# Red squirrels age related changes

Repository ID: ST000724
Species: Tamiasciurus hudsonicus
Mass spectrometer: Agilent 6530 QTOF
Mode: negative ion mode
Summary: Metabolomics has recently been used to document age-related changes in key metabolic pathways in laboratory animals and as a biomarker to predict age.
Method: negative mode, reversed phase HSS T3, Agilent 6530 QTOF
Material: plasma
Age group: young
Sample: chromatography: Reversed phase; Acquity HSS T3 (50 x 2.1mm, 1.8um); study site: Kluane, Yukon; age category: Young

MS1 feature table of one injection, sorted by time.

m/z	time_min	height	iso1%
207.053	0.11	8.2e2	-
195.810	0.12	8.4e2	-
180.900	0.38	9.6e2	-
164.836	0.48	2.2e3	-
346.894	0.49	1.2e3	-
402.915	0.50	3.5e3	-
166.924	0.50	3.4e3	-
548.851	0.50	2.5e3	-
170.867	0.50	2.5e3	-
392.891	0.50	2.0e3	-
296.883	0.50	1.9e3	-
215.868	0.50	1.8e3	-
322.890	0.50	1.8e3	-
192.928	0.50	1.7e3	-
632.818	0.50	8.9e2	-
148.949	0.51	3.7e3	-
130.966	0.51	3.7e3	-
486.880	0.51	2.6e3	-
502.860	0.51	2.6e3	-
262.933	0.51	2.4e3	-
564.830	0.51	2.4e3	-
320.886	0.51	2.3e3	-
274.957	0.51	1.7e3	-
476.859	0.51	1.5e3	-
532.873	0.51	1.4e3	-
362.873	0.51	1.4e3	-
450.845	0.51	1.3e3	-
452.846	0.51	1.3e3	-
426.844	0.51	1.2e3	-
616.840	0.51	1.2e3	-
356.924	0.52	3.8e3	16
436.872	0.52	1.5e3	-
440.887	0.53	3.7e3	-
508.874	0.53	3.3e3	-
216.936	0.53	2.3e3	-
104.955	0.53	1.7e3	-
170.944	0.53	1.6e3	-
504.863	0.53	1.5e3	-
258.914	0.53	9.6e2	-
891.829	0.53	2.9e3	-
394.888	0.53	2.9e3	-
648.855	0.53	2.3e3	-
716.843	0.53	2.1e3	-
990.807	0.53	2.0e3	-
852.818	0.53	1.9e3	-
444.893	0.53	1.8e3	-
376.904	0.53	1.8e3	-
530.865	0.53	1.7e3	-
598.854	0.53	1.6e3	-
802.823	0.53	1.5e3	-
734.833	0.53	1.4e3	-
526.854	0.53	1.0e3	-
462.877	0.53	1.0e3	-
715.850	0.53	9.1e2	-
850.819	0.54	3.0e3	-
923.823	0.54	2.7e3	-
821.837	0.54	2.6e3	-
918.810	0.54	2.5e3	-
991.813	0.54	2.4e3	53
789.853	0.54	2.4e3	-
753.854	0.54	2.2e3	-
957.818	0.54	1.8e3	-
562.899	0.54	1.8e3	-
745.868	0.54	1.5e3	-
829.829	0.54	1.5e3	-
915.834	0.54	1.5e3	-
863.828	0.54	1.4e3	-
788.848	0.54	1.4e3	-
931.815	0.54	1.3e3	58
779.861	0.54	1.3e3	-
988.800	0.54	1.2e3	-
983.824	0.54	1.2e3	-
897.816	0.54	1.2e3	-
890.828	0.54	1.1e3	-
949.832	0.54	1.1e3	-
992.310	0.54	8.2e2	158
881.841	0.55	1.3e3	-
691.381	0.56	3.5e3	43
699.368	0.56	2.2e3	-
974.166	0.56	1.8e3	-
951.501	0.56	1.1e3	-
951.830	0.56	7.9e2	-
733.363	0.57	3.1e3	73
688.832	0.57	2.9e3	-
620.846	0.57	2.7e3	-
824.811	0.57	2.5e3	-
892.801	0.57	2.4e3	-
664.871	0.57	2.3e3	-
128.959	0.57	1.9e3	-
552.860	0.57	1.9e3	-
979.484	0.57	1.9e3	141
911.323	0.57	1.7e3	-
960.789	0.57	1.7e3	-
706.852	0.57	1.7e3	-
622.886	0.57	1.4e3	-
484.870	0.57	1.3e3	-
730.829	0.59	1.8e3	-
104.035	0.60	3.8e3	-
161.043	0.60	2.7e3	-
132.030	0.61	3.2e3	-
183.035	0.61	2.8e3	-
127.051	0.61	1.7e3	-
292.072	0.62	3.7e3	-
205.839	0.62	2.6e3	-
101.024	0.62	1.0e3	-
128.034	0.62	9.3e2	-
168.856	0.62	8.1e2	-
164.835	0.63	3.8e3	-
212.059	0.63	1.4e3	-
232.047	0.63	1.3e3	-
108.902	0.63	1.2e3	-
154.046	0.63	3.7e3	-
164.038	0.63	1.8e3	-
383.099	0.63	1.4e3	-
113.020	0.63	1.0e3	-
95.976	0.63	7.9e2	-
547.171	0.64	2.2e3	-
165.040	0.64	1.9e3	-
245.044	0.64	1.7e3	-
134.866	0.64	1.7e3	-
57.035	0.64	1.2e3	-
200.804	0.64	1.0e3	-
277.035	0.65	3.2e3	-
982.991	0.65	2.7e3	25
148.059	0.65	2.0e3	-
244.062	0.65	1.8e3	-
132.867	0.65	1.4e3	-
239.760	0.65	1.1e3	-
220.040	0.65	1.1e3	-
197.020	0.65	9.6e2	-
166.038	0.66	3.4e3	-
88.040	0.66	2.3e3	-
134.942	0.66	2.1e3	-
336.098	0.66	2.1e3	-
241.757	0.66	1.7e3	-
243.754	0.66	1.3e3	-
168.037	0.66	1.3e3	-
132.065	0.66	1.0e3	-
144.869	0.66	9.5e2	-
189.088	0.66	8.9e2	-
272.056	0.66	8.9e2	-
193.815	0.67	3.7e3	-
283.076	0.67	2.2e3	-
199.930	0.67	1.3e3	-
447.064	0.67	1.2e3	-
248.973	0.67	9.0e2	-
260.011	0.68	3.2e3	-
437.042	0.68	3.0e3	-
439.084	0.68	2.8e3	-
357.085	0.68	2.5e3	-
173.092	0.68	2.0e3	-
221.024	0.68	1.5e3	-
375.015	0.68	1.5e3	-
173.009	0.68	1.4e3	-
144.031	0.68	1.2e3	-
238.083	0.68	1.2e3	-
105.019	0.68	1.2e3	-
231.043	0.68	1.1e3	-
633.130	0.68	1.1e3	-
381.091	0.68	1.0e3	-
451.121	0.68	9.4e2	-
153.986	0.68	8.2e2	-
178.064	0.68	8.0e2	-
149.045	0.68	2.5e3	-
387.114	0.68	2.1e3	-
274.092	0.68	1.7e3	-
171.007	0.68	1.4e3	-
539.140	0.68	1.2e3	-
272.947	0.68	9.1e2	-
341.106	0.68	8.8e2	-
226.060	0.68	8.1e2	-
146.965	0.69	2.8e3	-
119.947	0.70	1.4e3	-
146.866	0.71	1.0e3	-
279.039	0.72	3.6e3	14
210.945	0.73	2.0e3	-
232.926	0.73	1.4e3	-
138.973	0.73	8.7e2	-
171.002	0.73	8.4e2	-
190.972	0.73	8.3e2	-
138.969	0.74	8.2e2	-
243.061	0.75	1.2e3	-
289.067	0.76	1.1e3	-
184.976	0.76	9.8e2	-
150.973	0.77	1.2e3	-
248.962	0.77	7.9e2	-
207.019	0.78	2.3e3	-
102.957	0.78	1.5e3	-
180.899	0.78	8.7e2	-
140.916	0.78	8.6e2	-
148.043	0.78	9.6e2	-
287.020	0.78	8.4e2	-
209.833	0.80	1.4e3	-
178.977	0.80	1.3e3	-
242.942	0.80	8.5e2	-
248.966	0.80	7.9e2	-
174.955	0.82	3.7e3	-
190.929	0.82	1.5e3	-
259.816	0.83	2.0e3	-
140.985	0.83	2.1e3	-
